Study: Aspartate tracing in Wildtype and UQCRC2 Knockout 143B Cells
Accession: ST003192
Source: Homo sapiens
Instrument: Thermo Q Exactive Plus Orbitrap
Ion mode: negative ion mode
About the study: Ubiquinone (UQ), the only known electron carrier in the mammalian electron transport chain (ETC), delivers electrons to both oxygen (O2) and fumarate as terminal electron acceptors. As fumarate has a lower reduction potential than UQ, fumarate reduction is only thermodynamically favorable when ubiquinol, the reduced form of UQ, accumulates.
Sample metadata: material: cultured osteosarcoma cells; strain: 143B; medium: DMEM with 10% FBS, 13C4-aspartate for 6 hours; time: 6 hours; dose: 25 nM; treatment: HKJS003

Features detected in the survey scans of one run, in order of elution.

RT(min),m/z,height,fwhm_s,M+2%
1.45,562.520,3.4e4,12,-
1.45,538.519,3.4e4,9,-
1.45,327.232,3.2e4,10,-
1.45,522.489,2.9e4,9,-
1.47,866.555,2.2e5,13,-
1.47,722.513,2.1e5,14,17
1.47,892.570,1.4e5,13,-
1.47,738.509,1.1e5,13,-
1.47,774.543,1.1e5,13,-
1.47,327.179,9.2e4,23,-
1.47,840.538,9.0e4,12,-
1.47,852.576,8.1e4,16,-
1.47,714.508,5.9e4,14,-
1.47,772.527,4.5e4,7,-
1.47,916.569,3.7e4,9,-
1.47,914.554,3.4e4,6,-
1.47,285.222,3.3e4,9,-
1.47,309.222,3.3e4,13,-
1.47,404.760,3.2e4,10,-
1.47,329.248,2.8e4,14,-
1.47,599.500,8.4e4,9,7
1.47,303.232,4.4e4,14,-
1.47,572.481,3.5e4,10,34
1.47,564.536,2.4e4,9,-
1.49,750.545,1.9e5,17,-
1.49,845.573,1.5e5,17,-
1.49,894.586,1.3e5,14,-
1.49,816.539,7.5e4,12,-
1.49,826.560,6.4e4,16,-
1.49,644.598,5.5e4,12,-
1.49,125.899,5.1e4,6,-
1.49,890.554,5.0e4,9,-
1.49,388.252,3.8e4,20,-
1.49,313.078,3.8e4,17,-
1.49,179.055,3.7e4,19,-
1.49,132.866,3.5e4,7,-
1.49,186.157,3.3e4,10,-
1.49,283.280,3.3e4,48,-
1.49,156.110,3.1e4,9,-
1.49,179.070,3.0e4,7,-
1.50,646.614,5.7e4,13,-
1.50,688.491,4.5e4,17,-
1.50,618.582,3.0e4,13,-
1.50,417.240,2.5e4,14,-
1.52,853.579,5.6e4,14,-
1.52,697.480,5.1e4,17,-
1.52,728.523,4.0e4,20,-
1.52,353.199,3.7e4,23,-
1.52,802.559,3.6e4,6,-
1.52,410.237,2.9e4,23,-
1.52,672.470,7.1e4,11,-
1.52,695.464,2.6e4,14,-
1.54,742.539,2.2e5,17,-
1.54,767.542,2.0e5,16,-
1.54,828.576,1.5e5,19,-
1.54,123.901,1.3e5,116,-
1.54,671.465,1.0e5,17,-
1.54,645.449,9.2e4,15,-
1.54,751.548,8.9e4,17,-
1.54,832.570,7.9e4,16,-
1.54,896.601,7.9e4,20,-
1.54,855.595,6.3e4,14,-
1.54,700.501,6.1e4,25,-
1.54,725.512,4.2e4,13,-
1.54,267.143,3.3e4,19,-
1.54,88.061,2.5e4,7,-
1.55,619.433,3.0e4,19,-
1.57,744.554,1.4e5,25,-
1.57,716.523,1.3e5,20,-
1.57,806.555,1.1e5,20,-
1.57,239.059,1.0e5,26,-
1.57,776.559,9.9e4,20,-
1.57,805.579,6.1e4,25,-
1.57,617.473,6.1e4,25,-
1.57,125.899,6.0e4,7,-
1.57,445.271,5.7e4,23,-
1.57,91.288,3.3e4,20,-
1.57,880.606,3.3e4,6,-
1.57,323.168,2.8e4,26,-
1.57,321.174,2.3e4,14,-
1.59,854.591,1.3e5,19,-
1.59,830.590,8.2e4,17,-
1.59,91.176,6.5e4,20,-
1.59,758.570,6.1e4,25,-
1.59,780.540,4.6e4,13,-
1.59,857.610,3.7e4,26,-
1.59,99.018,3.6e4,13,-
1.59,255.214,3.5e4,199,-
1.59,283.110,3.4e4,14,-
1.59,92.024,3.3e4,7,-
1.59,119.033,2.9e4,9,-
1.59,116.933,2.7e4,16,-
1.59,157.186,2.4e4,6,-
1.59,699.496,1.3e5,23,-
1.59,279.163,7.1e4,17,-
1.59,341.187,6.7e4,13,-
1.59,309.174,5.3e4,24,-
1.59,313.174,3.7e4,23,-
1.59,642.486,3.5e4,25,-
1.59,437.267,2.7e4,32,-
1.59,583.361,2.6e4,19,-
1.61,764.563,1.7e5,23,-
1.61,616.470,1.5e5,20,-
1.61,223.028,1.1e5,34,-
1.61,157.115,8.4e4,7,-
1.61,419.256,8.4e4,21,-
1.61,873.603,3.8e4,13,-
1.61,148.050,3.5e4,6,-
1.61,128.070,3.0e4,10,-
1.62,673.480,2.0e5,25,14
1.62,685.516,2.6e4,29,-
1.64,293.142,1.6e5,12,26
1.64,778.562,9.5e4,23,-
1.64,299.258,4.7e4,30,-
1.64,283.137,4.2e4,12,-
1.64,796.560,4.1e4,23,-
1.64,325.157,3.9e4,17,-
1.64,236.124,3.1e4,4,-
1.64,414.213,2.6e4,13,-
1.64,363.230,2.4e4,20,-
1.64,299.148,5.2e4,19,-
1.64,647.465,3.4e4,23,-
1.64,435.250,3.0e4,27,-
1.64,618.486,2.8e4,19,-
1.64,405.277,2.6e4,35,-
1.66,108.020,4.9e4,28,-
1.66,95.024,3.4e4,10,-
1.66,144.073,3.1e4,35,-
1.67,249.153,9.1e4,8,-
1.67,277.144,8.4e4,13,-
1.67,309.153,2.9e4,19,-
1.69,795.557,1.4e5,27,-
1.69,745.558,6.8e4,23,-
1.69,144.065,3.3e4,13,-
1.69,93.036,3.1e4,10,-
1.69,299.201,2.5e4,16,-
1.69,120.044,2.5e4,9,-
1.69,299.158,2.3e4,13,-
1.69,270.134,5.7e4,11,-
1.69,283.146,4.2e4,13,-
1.69,584.357,4.1e4,37,-
1.69,236.105,3.9e4,36,-
1.69,239.128,3.8e4,17,-
1.71,848.600,1.9e5,35,-
1.71,804.576,1.3e5,20,-
1.71,225.185,7.7e4,22,-
1.71,856.606,7.5e4,26,-
1.71,823.581,7.1e4,23,-
1.71,834.585,7.0e4,27,-
1.71,195.138,5.4e4,26,-
1.71,874.617,5.1e4,14,-
1.71,311.150,4.2e4,13,-
1.71,91.029,4.0e4,9,-
1.71,201.149,3.6e4,26,-
1.71,882.621,3.1e4,6,-
1.71,102.063,3.1e4,6,-
1.71,211.169,3.1e4,10,-
1.71,191.107,3.0e4,29,-
1.71,179.055,2.8e4,7,-
1.71,85.998,2.6e4,9,-
1.71,313.238,2.6e4,26,-
1.73,236.096,9.2e4,9,-
1.73,241.144,5.4e4,22,-
1.73,285.134,4.5e4,13,-
1.73,378.166,4.2e4,12,-
1.73,294.179,3.9e4,29,-
1.73,362.145,3.5e4,10,-
1.73,186.157,3.3e4,7,-
1.73,248.079,3.3e4,14,-
1.73,299.026,2.8e4,16,-
1.73,313.129,2.6e4,13,-
1.73,165.054,2.5e4,13,-
1.74,255.123,3.6e4,9,-
1.74,659.501,2.9e4,36,-
1.74,257.139,2.4e4,20,-
1.76,271.227,9.9e4,19,-
1.76,243.196,6.4e4,14,-
1.76,249.149,6.2e4,13,-
1.76,353.048,4.7e4,13,-
1.76,125.899,4.3e4,7,-
1.76,139.039,2.8e4,9,-
1.76,184.097,2.6e4,14,-
1.76,253.123,2.5e4,9,-
1.78,780.575,9.1e4,32,-
1.78,157.115,7.1e4,13,-
1.78,808.602,4.2e4,35,-
1.78,162.957,3.3e4,22,-
1.78,214.188,3.2e4,12,-
1.78,254.147,3.0e4,10,-
1.78,179.070,3.0e4,9,-
1.78,271.155,2.3e4,14,-
1.79,599.320,3.7e4,33,-
1.79,582.341,3.4e4,29,-
1.79,409.235,3.3e4,38,-
1.81,197.154,5.4e4,93,-
1.81,207.138,4.9e4,20,-
1.81,832.607,4.2e4,25,-
1.81,285.206,3.3e4,22,-
1.81,93.036,3.0e4,9,-
1.81,72.992,2.8e4,6,-
1.81,195.102,2.6e4,7,-
1.81,272.231,2.4e4,19,-
1.83,253.144,1.9e5,9,-
1.83,209.154,1.8e5,10,-
1.83,107.035,1.7e5,9,-
1.83,211.133,1.1e5,22,-
1.83,157.129,8.5e4,26,-
1.83,81.044,5.1e4,7,-
1.83,134.035,5.0e4,6,-
1.83,874.673,4.9e4,35,-
1.83,105.044,4.6e4,6,-
1.83,130.040,4.4e4,6,-
1.83,82.040,4.2e4,6,-
1.83,118.040,3.9e4,9,-
1.83,850.608,2.9e4,19,-
1.83,157.186,2.6e4,64,-
1.83,197.807,2.5e4,13,-
1.85,157.115,8.1e4,6,-
1.85,92.024,4.0e4,7,-
1.85,157.110,3.7e4,6,-
1.85,405.176,3.4e4,12,-
1.85,181.122,2.3e4,10,-
1.86,270.207,4.1e4,13,-
1.88,149.008,6.1e4,15,-
1.88,125.899,5.5e4,12,-
1.88,270.117,2.3e4,10,-
1.88,273.134,5.1e4,12,-
1.88,361.150,4.1e4,12,-
1.90,315.174,1.0e5,9,-
1.90,117.033,7.2e4,10,-
1.90,88.002,4.1e4,26,-
1.90,108.044,3.9e4,74,-
1.90,119.034,3.6e4,47,-
1.90,179.055,3.5e4,10,-
1.90,149.096,3.4e4,9,-
1.90,156.138,2.7e4,19,-
1.90,113.096,2.7e4,10,-
1.90,241.107,2.5e4,16,-
1.90,157.057,2.3e4,10,-
1.93,74.005,1.0e5,9,-
1.93,171.059,6.1e4,10,-
1.93,556.325,5.5e4,30,-
1.93,158.060,3.8e4,9,-
1.93,97.064,3.7e4,10,-
1.93,667.189,3.6e4,7,-
1.93,358.187,3.4e4,10,-
1.93,105.934,2.6e4,10,-
1.93,568.334,2.3e4,17,-
1.93,307.158,3.2e4,12,-
1.95,177.091,4.4e4,15,-
1.95,396.086,3.4e4,9,-
1.95,201.076,3.0e4,6,-
1.95,235.133,2.9e4,20,-
1.95,111.080,2.8e4,31,-
1.95,174.120,2.5e4,7,-
1.96,223.133,3.7e4,37,-
1.98,873.670,8.9e4,35,-
1.98,226.180,6.1e4,22,-
1.98,343.131,4.3e4,7,-
1.98,163.075,4.2e4,26,-
1.98,115.002,2.8e4,17,-
1.98,225.112,2.6e4,19,-
1.98,85.998,2.5e4,6,-
1.98,170.089,2.3e4,6,-
2.00,392.288,5.5e4,16,-
2.00,182.048,4.3e4,13,-
2.00,109.028,4.0e4,172,-
2.00,164.107,3.3e4,19,-
2.00,128.070,2.9e4,15,-
2.00,834.622,2.6e4,17,-
2.00,121.064,2.6e4,15,-
2.00,307.112,4.4e4,8,-
2.02,157.129,6.8e4,17,-
2.02,125.899,6.0e4,6,-
2.02,225.149,4.9e4,32,-
2.02,144.073,3.4e4,17,-
2.02,211.169,3.2e4,41,-
2.02,152.034,2.6e4,7,-
2.03,391.285,2.2e5,14,-
2.03,489.197,3.9e4,10,-
2.05,132.055,1.7e5,7,-
2.05,91.029,1.1e5,6,-
2.05,120.055,9.7e4,6,-
2.05,148.050,7.6e4,6,-
2.05,118.040,7.1e4,7,-
2.05,163.061,6.5e4,16,-
2.05,92.024,6.0e4,9,-
2.05,99.080,3.2e4,35,-
2.05,143.914,2.9e4,9,-
2.05,225.007,2.5e4,13,-
2.07,157.115,7.3e4,12,-
2.07,245.139,5.9e4,10,-
2.07,108.020,5.2e4,6,-
2.07,187.006,5.0e4,9,-
2.07,127.013,2.9e4,36,-
2.10,157.128,7.4e4,12,-
2.10,301.121,3.1e4,15,-
2.10,246.039,3.1e4,4,-
2.10,842.555,2.9e4,6,-
2.10,390.169,3.6e4,9,-
2.10,229.107,2.4e4,10,-
2.12,159.101,1.5e5,145,-
2.12,360.239,8.7e4,7,-
2.12,228.160,6.6e4,7,-
2.12,143.034,4.7e4,113,-
2.12,116.933,3.6e4,32,-
2.12,126.091,3.3e4,10,-
2.12,180.991,2.8e4,17,-
2.12,90.932,2.3e4,17,-
2.13,431.228,3.6e4,7,-
2.13,291.144,2.9e4,7,-
2.15,255.113,6.7e4,7,-
2.15,114.935,5.1e4,7,-
2.15,277.129,2.3e4,9,-
2.15,458.202,2.9e4,7,-
2.15,235.137,2.3e4,4,-
2.15,436.172,2.3e4,9,-
2.17,121.039,2.3e5,90,-
2.17,215.092,5.7e4,7,-
2.17,201.076,3.5e4,31,-
2.17,227.092,3.3e4,12,-
2.17,193.086,2.6e4,13,-
2.17,175.096,2.6e4,6,-
2.17,229.155,2.4e4,7,-
2.17,157.057,2.3e4,7,-
2.17,373.186,9.0e4,4,-
2.17,300.181,7.8e4,6,-
2.17,273.127,2.3e4,4,-
2.19,94.036,2.3e5,6,-
2.19,112.984,2.1e5,93,-
2.19,117.018,1.6e5,60,-
2.19,74.023,1.6e5,81,-
2.19,214.144,5.8e4,6,-
2.19,217.107,5.0e4,7,-
2.19,100.039,4.3e4,45,-
2.19,197.081,4.0e4,15,-
2.19,120.044,3.6e4,54,-
2.19,315.181,3.6e4,6,-
2.19,289.119,3.0e4,6,-
2.19,314.172,3.0e4,4,-
2.19,112.050,3.0e4,7,-
2.19,183.065,2.9e4,20,-
2.19,223.108,2.9e4,6,-
2.19,385.209,2.9e4,4,-
2.19,417.213,2.8e4,6,-
2.19,182.045,2.7e4,7,-
2.19,243.123,2.7e4,15,-
2.19,253.071,2.7e4,4,-
2.19,140.034,2.5e4,10,-
2.19,209.117,2.4e4,20,-
2.19,401.240,2.3e4,7,-
2.20,261.134,3.7e4,7,-
2.20,309.101,3.5e4,4,-
2.20,260.113,2.6e4,5,-
2.22,107.035,2.2e5,6,-
2.22,83.024,2.0e5,7,-
2.22,132.055,1.3e5,6,-
2.22,118.040,3.7e4,6,-
2.22,400.197,3.5e4,6,-
2.22,172.097,3.5e4,47,-
2.22,234.871,2.8e4,20,-
2.22,105.033,2.7e4,12,-
2.22,215.164,2.4e4,9,-
2.22,79.956,2.3e4,13,-
2.22,345.155,3.8e4,6,-
2.24,214.188,3.4e4,28,-
2.24,178.902,2.4e4,7,-
2.27,157.128,8.1e4,15,-
2.27,275.103,4.8e4,13,-
2.27,113.096,2.7e4,13,-
2.29,90.008,1.9e5,9,-
2.29,240.870,4.3e4,26,-
2.29,243.159,3.8e4,34,-
2.29,114.935,3.6e4,7,-
2.29,99.018,2.7e4,12,-
2.29,124.050,2.5e4,7,-
2.32,134.006,4.9e4,22,-
2.32,136.890,3.4e4,29,-
2.32,237.870,3.2e4,22,-
2.32,94.992,3.0e4,26,-
2.32,165.091,2.8e4,22,-
2.32,186.084,2.4e4,20,-
2.32,187.106,2.3e4,39,-
2.34,213.963,5.8e4,12,-
2.34,108.020,4.5e4,7,-
2.36,152.034,3.1e4,66,-
2.36,199.060,2.6e4,22,-
2.39,107.049,1.4e5,36,-
2.39,125.899,4.2e4,7,-
2.39,143.914,3.9e4,19,-
2.39,134.864,3.4e4,39,-
2.39,177.091,3.2e4,42,-
2.41,114.935,4.2e4,7,-
2.41,186.157,3.2e4,67,-
2.41,142.094,3.1e4,18,-
2.42,241.119,5.8e4,39,-
2.44,192.065,2.2e5,36,-
2.44,154.946,2.8e4,36,-
2.46,117.018,1.4e5,50,-
2.46,74.023,1.3e5,6,-
